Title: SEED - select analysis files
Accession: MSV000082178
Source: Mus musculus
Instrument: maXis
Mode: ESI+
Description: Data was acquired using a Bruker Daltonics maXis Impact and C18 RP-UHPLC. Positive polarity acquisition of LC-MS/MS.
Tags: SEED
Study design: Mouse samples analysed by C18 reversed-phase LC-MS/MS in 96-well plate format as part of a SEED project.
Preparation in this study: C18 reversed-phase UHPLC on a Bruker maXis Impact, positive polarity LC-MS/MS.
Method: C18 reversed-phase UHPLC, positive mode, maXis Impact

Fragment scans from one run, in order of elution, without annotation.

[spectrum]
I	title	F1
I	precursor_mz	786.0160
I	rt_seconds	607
|Product m/z|I(rel)|
|---|---|
|81.0313|2|
|87.0444|28|
|117.0909|4|
|145.0847|3|
|200.1224|9|
|203.1260|12|
|216.9197|2|
|261.1704|6|
|319.2083|4|
|341.1910|3|
|417.2474|3|
|591.3735|3|
|762.5315|2|
|763.0092|2|
|783.0404|2|
|783.5330|6|
|784.0527|2|
|786.0180|100|

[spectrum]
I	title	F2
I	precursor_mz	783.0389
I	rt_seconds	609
|Product m/z|I(rel)|
|---|---|
|81.0317|7|
|87.0438|100|
|117.0900|13|
|145.0861|13|
|175.1332|11|
|200.1216|16|
|203.1266|39|
|204.1312|6|
|229.1443|14|
|233.1730|12|
|261.1700|14|
|319.2130|7|
|341.1959|8|
|399.2370|7|
|417.2507|10|
|591.3708|6|
|762.5192|9|
|783.0372|7|

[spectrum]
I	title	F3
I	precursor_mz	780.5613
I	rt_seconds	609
|Product m/z|I(rel)|
|---|---|
|87.0442|100|
|115.0748|5|
|117.0900|11|
|145.0848|11|
|175.1337|16|
|200.1224|15|
|203.1281|19|
|226.9480|5|
|233.1750|8|
|261.1672|11|
|319.2110|9|
|341.1944|10|
|475.2877|8|
|573.3605|7|
|591.3712|6|
|649.4134|5|
|762.5116|7|
|778.4924|5|

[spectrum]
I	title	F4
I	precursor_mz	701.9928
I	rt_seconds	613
|Product m/z|I(rel)|
|---|---|
|87.0457|10|
|90.9764|14|
|99.0790|15|
|100.0852|10|
|117.0894|19|
|157.1220|71|
|158.9640|15|
|175.1308|12|
|226.9504|30|
|295.1848|12|
|371.2375|15|
|482.7843|10|
|675.4586|10|
|681.4705|12|
|698.4548|87|
|698.9520|100|
|699.4581|45|
|699.9506|11|

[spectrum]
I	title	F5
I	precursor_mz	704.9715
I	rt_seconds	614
|Product m/z|I(rel)|
|---|---|
|87.0459|4|
|99.0809|5|
|115.0754|4|
|157.1234|18|
|184.0731|6|
|215.1623|4|
|216.9248|4|
|226.9522|9|
|273.2057|3|
|371.2500|3|
|681.4603|5|
|681.9647|4|
|684.4673|2|
|704.9720|100|

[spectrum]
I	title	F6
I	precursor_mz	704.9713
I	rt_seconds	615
|Product m/z|I(rel)|
|---|---|
|99.0817|3|
|115.0764|2|
|157.1221|14|
|158.9632|5|
|184.0751|5|
|215.1611|4|
|226.9517|6|
|273.2025|3|
|295.1879|3|
|353.2317|3|
|411.2712|3|
|429.2855|4|
|643.4476|2|
|681.9794|5|
|704.9735|100|

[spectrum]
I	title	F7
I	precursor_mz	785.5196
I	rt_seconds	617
|Product m/z|I(rel)|
|---|---|
|87.0445|17|
|200.1232|4|
|203.1284|6|
|216.9263|7|
|226.9556|4|
|341.1894|3|
|417.2448|3|
|704.4776|4|
|704.9729|4|
|763.5066|4|
|783.1938|5|
|783.5266|5|
|783.8620|3|
|785.5179|100|

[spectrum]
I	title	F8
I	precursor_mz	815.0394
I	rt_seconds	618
|Product m/z|I(rel)|
|---|---|
|81.0294|2|
|87.0445|22|
|145.0870|3|
|200.1220|5|
|203.1294|8|
|229.1419|2|
|261.1684|5|
|319.2127|2|
|341.1937|2|
|359.2061|2|
|417.2485|2|
|475.2863|2|
|533.3300|2|
|591.3734|2|
|791.5406|2|
|812.5632|4|
|813.0668|2|
|815.0392|100|

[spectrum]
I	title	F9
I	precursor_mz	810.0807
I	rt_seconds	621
|Product m/z|I(rel)|
|---|---|
|81.0321|9|
|87.0441|100|
|117.0900|19|
|145.0851|9|
|157.1203|8|
|175.1307|9|
|200.1236|11|
|203.1291|30|
|229.1428|11|
|233.1745|11|
|258.1623|10|
|261.1695|18|
|319.2118|8|
|341.1939|7|
|417.2483|13|
|475.2903|11|
|649.4089|10|
|791.5367|9|

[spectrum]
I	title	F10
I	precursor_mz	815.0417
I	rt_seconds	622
|Product m/z|I(rel)|
|---|---|
|87.0436|24|
|117.0907|3|
|145.0858|2|
|200.1223|4|
|203.1279|7|
|229.1419|2|
|261.1726|3|
|319.2137|2|
|417.2450|2|
|457.2780|2|
|475.2892|3|
|533.3322|2|
|591.3738|2|
|707.4571|2|
|792.0391|2|
|812.0515|2|
|812.5626|3|
|815.0406|100|

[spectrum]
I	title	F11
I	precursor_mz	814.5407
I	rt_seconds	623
|Product m/z|I(rel)|
|---|---|
|81.0328|2|
|87.0446|14|
|117.0899|2|
|145.0891|2|
|200.1228|5|
|203.1261|8|
|229.1396|2|
|258.1630|2|
|261.1723|4|
|319.2108|2|
|417.2471|2|
|591.3736|2|
|649.4226|3|
|733.4832|2|
|765.5073|2|
|812.0612|2|
|812.5580|2|
|814.5377|100|

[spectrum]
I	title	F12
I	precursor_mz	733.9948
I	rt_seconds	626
|Product m/z|I(rel)|
|---|---|
|99.0797|3|
|157.1217|15|
|158.9637|3|
|177.1183|2|
|206.1433|2|
|216.9239|2|
|226.9515|10|
|371.2400|4|
|698.9456|2|
|710.4901|5|
|710.9752|2|
|711.5042|3|
|731.5184|2|
|732.0204|2|
|733.9949|100|

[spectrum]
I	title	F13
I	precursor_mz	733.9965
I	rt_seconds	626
|Product m/z|I(rel)|
|---|---|
|81.0318|2|
|87.0446|6|
|99.0795|5|
|157.1224|23|
|158.1276|4|
|158.9621|3|
|177.1209|4|
|215.1662|5|
|216.9209|4|
|226.9540|12|
|294.9398|3|
|371.2387|3|
|487.3233|3|
|710.4877|3|
|710.9927|6|
|731.5218|2|
|733.9957|100|

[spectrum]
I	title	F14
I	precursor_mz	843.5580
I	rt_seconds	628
|Product m/z|I(rel)|
|---|---|
|81.0315|1|
|87.0439|22|
|88.0485|1|
|117.0903|2|
|145.0850|3|
|200.1229|6|
|203.1280|7|
|229.1416|2|
|255.1557|1|
|261.1706|3|
|319.2094|1|
|341.1980|1|
|359.2036|1|
|399.2339|1|
|417.2441|2|
|841.0814|3|
|841.5778|4|
|843.5588|100|

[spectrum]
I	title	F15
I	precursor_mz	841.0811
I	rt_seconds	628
|Product m/z|I(rel)|
|---|---|
|81.0311|6|
|87.0441|100|
|117.0909|13|
|145.0844|13|
|175.1322|5|
|200.1218|23|
|203.1277|37|
|204.1303|6|
|229.1443|6|
|233.1734|11|
|255.1575|5|
|261.1682|20|
|319.2130|9|
|417.2440|8|
|475.2913|6|
|820.5697|6|
|823.5468|6|
|841.0748|21|

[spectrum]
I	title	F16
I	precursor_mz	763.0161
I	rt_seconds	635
|Product m/z|I(rel)|
|---|---|
|90.9776|3|
|99.0796|5|
|157.1237|13|
|158.9637|4|
|175.1334|4|
|177.1181|3|
|206.1407|3|
|215.1631|3|
|226.9523|14|
|389.2477|3|
|438.2833|4|
|467.3092|3|
|554.3689|3|
|583.3932|3|
|679.4608|3|
|737.4936|3|
|760.0353|5|
|763.0154|100|

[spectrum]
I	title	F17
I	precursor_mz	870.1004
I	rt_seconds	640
|Product m/z|I(rel)|
|---|---|
|87.0441|100|
|99.0806|9|
|117.0921|20|
|145.0860|9|
|157.1216|9|
|175.1317|7|
|200.1203|22|
|203.1276|50|
|226.9500|9|
|229.1428|18|
|233.1756|7|
|261.1677|22|
|319.2101|9|
|341.1927|6|
|417.2474|11|
|823.5448|6|
|867.5586|6|
|870.1008|24|

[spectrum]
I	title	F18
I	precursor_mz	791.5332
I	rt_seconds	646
|Product m/z|I(rel)|
|---|---|
|87.0453|6|
|99.0798|7|
|107.9667|3|
|157.1231|19|
|158.1211|5|
|158.9654|3|
|206.1424|3|
|215.1635|4|
|216.9230|10|
|226.9511|11|
|313.1974|3|
|353.2318|3|
|756.9949|3|
|789.5443|3|
|791.5373|100|

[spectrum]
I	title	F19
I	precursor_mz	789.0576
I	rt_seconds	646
|Product m/z|I(rel)|
|---|---|
|117.0925|13|
|157.1218|29|
|158.1255|11|
|175.1359|9|
|177.1185|10|
|206.1403|12|
|216.9235|16|
|226.9529|28|
|429.2812|9|
|764.1949|14|
|764.5186|16|
|764.8622|12|
|765.1972|11|
|785.5164|73|
|786.0226|100|
|786.5207|63|
|787.0197|22|
|787.5240|12|

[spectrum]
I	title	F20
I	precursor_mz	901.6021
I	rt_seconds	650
|Product m/z|I(rel)|
|---|---|
|87.0448|18|
|88.0469|2|
|145.0832|3|
|200.1217|6|
|203.1283|11|
|226.9534|6|
|229.1411|2|
|233.1722|2|
|258.1634|3|
|261.1671|3|
|319.2094|2|
|417.2476|3|
|533.3349|2|
|899.1262|5|
|899.3079|2|
|899.6271|8|
|899.9377|2|
|901.6026|100|

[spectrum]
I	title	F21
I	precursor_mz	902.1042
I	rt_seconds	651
|Product m/z|I(rel)|
|---|---|
|81.0313|2|
|87.0446|21|
|88.0485|2|
|145.0860|3|
|200.1221|8|
|203.1263|7|
|226.9503|3|
|229.1429|4|
|258.1640|2|
|261.1731|3|
|309.2777|3|
|319.2092|2|
|341.1967|2|
|418.2509|2|
|899.1263|5|
|899.6215|7|
|900.1279|2|
|902.1051|100|

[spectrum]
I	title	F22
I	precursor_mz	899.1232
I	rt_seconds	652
|Product m/z|I(rel)|
|---|---|
|81.0308|13|
|87.0440|100|
|99.0789|11|
|117.0925|11|
|145.0859|11|
|175.1330|16|
|200.1226|20|
|203.1288|58|
|226.9511|17|
|229.1429|26|
|233.1751|9|
|261.1703|37|
|309.2776|10|
|319.2108|15|
|399.2322|11|
|475.2893|8|
|649.4174|9|
|899.1197|27|

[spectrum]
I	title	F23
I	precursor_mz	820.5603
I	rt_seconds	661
|Product m/z|I(rel)|
|---|---|
|99.0793|7|
|117.0902|4|
|157.1233|12|
|175.1315|4|
|206.1399|4|
|215.1658|4|
|216.9205|4|
|226.9477|3|
|233.1751|3|
|380.2466|3|
|409.2704|4|
|438.2850|3|
|764.1871|3|
|764.5356|5|
|764.8628|5|
|818.0894|4|
|818.5874|4|
|820.5549|100|

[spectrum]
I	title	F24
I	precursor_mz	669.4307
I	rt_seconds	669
|Product m/z|I(rel)|
|---|---|
|87.0441|7|
|90.9774|6|
|158.9650|27|
|226.9512|58|
|646.4304|7|
|646.9290|5|
|665.9608|8|
|666.7817|8|
|667.1174|7|
|667.4067|8|
|667.4633|8|
|669.4322|100|

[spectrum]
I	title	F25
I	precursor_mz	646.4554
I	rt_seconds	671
|Product m/z|I(rel)|
|---|---|
|80.9481|56|
|87.0448|77|
|158.9633|73|
|186.1233|75|
|216.9203|79|
|226.9498|100|
|252.8770|50|
|643.4413|54|

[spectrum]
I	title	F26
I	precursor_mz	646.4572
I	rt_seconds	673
|Product m/z|I(rel)|
|---|---|
|87.0459|88|
|90.9758|94|
|117.0909|40|
|158.9634|86|
|175.0348|36|
|175.1341|70|
|216.9254|44|
|226.9501|100|
|643.4332|43|

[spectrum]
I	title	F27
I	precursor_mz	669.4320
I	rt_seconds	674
|Product m/z|I(rel)|
|---|---|
|87.0449|15|
|90.9773|20|
|158.9654|35|
|216.9230|5|
|226.9521|84|
|362.9211|6|
|647.4343|10|
|647.7612|7|
|648.1034|5|
|648.4410|7|
|648.7930|6|
|666.2179|5|
|666.7748|22|
|667.1111|12|
|667.4409|14|
|667.7815|7|
|669.4329|100|

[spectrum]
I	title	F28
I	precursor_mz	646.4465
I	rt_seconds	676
|Product m/z|I(rel)|
|---|---|
|87.0444|100|
|158.9644|27|
|203.1243|28|
|216.9207|88|
|226.9544|38|
|233.1737|35|
|313.1974|30|
|632.0968|36|
|643.4247|28|

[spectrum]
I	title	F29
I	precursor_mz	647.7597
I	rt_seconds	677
|Product m/z|I(rel)|
|---|---|
|87.0439|20|
|90.9773|5|
|158.9640|7|
|175.1335|5|
|206.8923|4|
|216.9220|11|
|218.9224|5|
|226.9506|10|
|417.2397|4|
|645.4918|6|
|647.7598|100|

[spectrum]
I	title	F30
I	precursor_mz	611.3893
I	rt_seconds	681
|Product m/z|I(rel)|
|---|---|
|87.0452|5|
|90.9778|8|
|158.9636|7|
|200.9502|13|
|226.9503|10|
|609.0626|6|
|611.3931|100|

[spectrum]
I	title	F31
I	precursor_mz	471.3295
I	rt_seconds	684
|Product m/z|I(rel)|
|---|---|
|90.9770|5|
|469.3891|7|
|471.3291|100|

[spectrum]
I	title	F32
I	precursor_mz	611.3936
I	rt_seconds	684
|Product m/z|I(rel)|
|---|---|
|158.9611|8|
|200.9518|6|
|226.9538|6|
|283.2642|6|
|285.0172|7|
|355.0738|9|
|588.3806|6|
|609.3522|5|
|611.3898|100|

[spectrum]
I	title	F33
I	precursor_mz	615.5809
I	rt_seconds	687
|Product m/z|I(rel)|
|---|---|
|90.9761|2|
|107.9685|2|
|158.9618|4|
|216.9266|2|
|226.9522|5|
|611.8981|3|
|612.3860|6|
|612.9000|3|
|613.4234|4|
|615.5808|100|

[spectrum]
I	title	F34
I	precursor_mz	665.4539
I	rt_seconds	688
|Product m/z|I(rel)|
|---|---|
|87.0433|22|
|90.9770|21|
|158.9639|54|
|203.1293|8|
|226.9510|100|
|261.1727|8|
|359.2065|9|
|362.9228|8|
|417.2388|6|
|533.3303|8|
|568.3725|6|
|649.4214|6|
|663.4019|13|
|663.4451|12|

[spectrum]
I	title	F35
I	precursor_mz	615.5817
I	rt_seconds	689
|Product m/z|I(rel)|
|---|---|
|90.9758|2|
|158.9639|3|
|216.9223|3|
|226.9505|5|
|573.3660|2|
|611.8868|2|
|612.3890|6|
|612.8995|3|
|613.3966|3|
|613.4337|5|
|615.5815|100|

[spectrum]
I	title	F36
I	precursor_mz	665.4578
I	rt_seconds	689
|Product m/z|I(rel)|
|---|---|
|87.0438|47|
|90.9769|20|
|145.0879|10|
|158.9636|71|
|200.1203|8|
|203.1280|10|
|226.9516|100|
|229.1438|9|
|261.1697|11|
|417.2459|10|
|429.2865|12|
|475.2853|13|
|533.3243|9|
|651.4442|15|
|651.7703|9|
|652.1059|10|
|662.4431|14|
|663.4370|15|

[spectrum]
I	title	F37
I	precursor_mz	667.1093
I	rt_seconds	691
|Product m/z|I(rel)|
|---|---|
|81.0300|3|
|87.0428|10|
|90.9749|3|
|158.9652|9|
|175.1344|2|
|200.1244|5|
|203.1286|4|
|226.9525|22|
|229.1471|2|
|341.1949|3|
|394.2319|2|
|417.2396|2|
|481.3109|2|
|568.8632|2|
|646.4384|2|
|651.4357|3|
|651.7650|4|
|667.1072|100|

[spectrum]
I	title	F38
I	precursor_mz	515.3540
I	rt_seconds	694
|Product m/z|I(rel)|
|---|---|
|90.9759|5|
|158.9643|11|
|175.0332|4|
|226.9518|9|
|469.3079|6|
|515.3549|100|

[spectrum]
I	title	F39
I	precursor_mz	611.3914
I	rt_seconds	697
|Product m/z|I(rel)|
|---|---|
|87.0445|7|
|158.9648|10|
|200.9537|17|
|216.9230|7|
|226.9506|10|
|611.3932|100|

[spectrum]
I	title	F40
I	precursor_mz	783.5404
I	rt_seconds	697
|Product m/z|I(rel)|
|---|---|
|87.0445|14|
|117.0889|6|
|200.1211|7|
|226.9513|24|
|380.2478|6|
|409.7720|9|
|438.2930|8|
|447.2947|8|
|467.3115|8|
|495.3288|8|
|496.3283|9|
|525.3520|9|
|583.3906|6|
|737.4995|7|
|783.5441|100|

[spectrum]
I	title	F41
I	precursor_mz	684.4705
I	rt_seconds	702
|Product m/z|I(rel)|
|---|---|
|80.9471|19|
|87.0442|100|
|117.0912|31|
|158.9643|33|
|175.1315|24|
|200.1224|30|
|216.9219|41|
|226.9517|89|
|319.2106|19|
|385.2425|23|
|655.9368|19|
|670.7823|19|
|671.1306|42|
|671.4469|24|
|681.4395|20|

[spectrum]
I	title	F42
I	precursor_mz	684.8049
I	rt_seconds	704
|Product m/z|I(rel)|
|---|---|
|81.0306|21|
|87.0437|100|
|158.9643|34|
|203.1287|28|
|216.9276|22|
|226.9497|50|
|261.1726|21|
|319.2141|19|
|341.1977|23|
|365.7304|16|
|417.2460|43|
|423.2688|15|
|475.2874|37|
|481.7982|17|
|533.3290|18|
|670.7894|52|
|671.1187|16|
|681.4286|21|

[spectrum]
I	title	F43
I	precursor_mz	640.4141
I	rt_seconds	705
|Product m/z|I(rel)|
|---|---|
|87.0443|5|
|158.9622|6|
|162.9963|5|
|216.9220|6|
|226.9532|11|
|617.4061|6|
|640.4081|100|

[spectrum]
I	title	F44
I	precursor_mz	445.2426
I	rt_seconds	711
|Product m/z|I(rel)|
|---|---|
|90.9754|12|
|107.9647|6|
|158.9640|16|
|175.0361|7|
|341.1951|8|
|399.2366|19|
|400.2439|5|
|443.3300|25|
|445.2411|100|

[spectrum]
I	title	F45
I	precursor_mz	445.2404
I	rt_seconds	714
|Product m/z|I(rel)|
|---|---|
|90.9766|10|
|158.9641|8|
|341.1964|5|
|399.2356|24|
|400.2367|9|
|443.2963|13|
|443.3373|12|
|445.2409|100|

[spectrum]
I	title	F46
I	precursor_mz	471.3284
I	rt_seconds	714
|Product m/z|I(rel)|
|---|---|
|469.3092|6|
|469.3610|5|
|471.3286|100|

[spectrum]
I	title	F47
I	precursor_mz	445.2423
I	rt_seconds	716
|Product m/z|I(rel)|
|---|---|
|90.9776|7|
|158.9639|8|
|226.9515|5|
|399.2379|23|
|443.3009|11|
|443.3349|20|
|445.2408|100|

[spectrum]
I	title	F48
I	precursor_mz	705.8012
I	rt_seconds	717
|Product m/z|I(rel)|
|---|---|
|87.0427|13|
|158.9651|14|
|175.1304|3|
|200.1207|7|
|200.9548|4|
|216.9223|6|
|226.9514|59|
|227.9615|4|
|258.1627|4|
|261.1638|5|
|294.9398|4|
|362.9237|6|
|430.9135|5|
|669.4257|3|
|669.9435|4|
|686.8143|5|
|690.8186|4|
|705.8021|100|

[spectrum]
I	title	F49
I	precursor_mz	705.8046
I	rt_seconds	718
|Product m/z|I(rel)|
|---|---|
|87.0439|16|
|90.9783|6|
|117.0928|4|
|158.9652|9|
|200.1214|4|
|203.1285|6|
|216.9248|2|
|226.9514|47|
|261.1688|3|
|294.9350|2|
|362.9256|2|
|417.2502|2|
|669.4425|3|
|686.1258|2|
|686.7955|3|
|690.1357|2|
|690.4625|4|
|705.8041|100|

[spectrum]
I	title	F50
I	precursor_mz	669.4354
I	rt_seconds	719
|Product m/z|I(rel)|
|---|---|
|87.0450|9|
|90.9770|18|
|158.9635|53|
|216.9215|6|
|226.9519|100|
|651.7799|6|
|666.7696|26|
|667.1095|32|
|667.4206|16|
|667.7808|15|
|669.4304|74|

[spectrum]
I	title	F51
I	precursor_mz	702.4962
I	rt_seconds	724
|Product m/z|I(rel)|
|---|---|
|87.0442|40|
|117.0907|7|
|158.9653|31|
|200.1226|11|
|203.1305|15|
|226.9516|100|
|229.1410|7|
|233.1785|10|
|261.1694|9|
|294.9399|14|
|362.9287|9|
|417.2455|7|
|669.4333|7|
|690.1280|11|
|690.4681|7|
|698.9569|35|
|699.4581|29|
|699.9535|15|

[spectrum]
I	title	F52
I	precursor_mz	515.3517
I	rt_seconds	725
|Product m/z|I(rel)|
|---|---|
|107.9659|6|
|158.9659|12|
|184.8908|11|
|226.9530|10|
|513.3628|7|
|515.3548|100|

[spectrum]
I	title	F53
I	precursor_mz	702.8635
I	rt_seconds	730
|Product m/z|I(rel)|
|---|---|
|87.0443|5|
|90.9761|7|
|158.9643|25|
|226.9514|100|
|362.9258|21|
|430.9089|5|
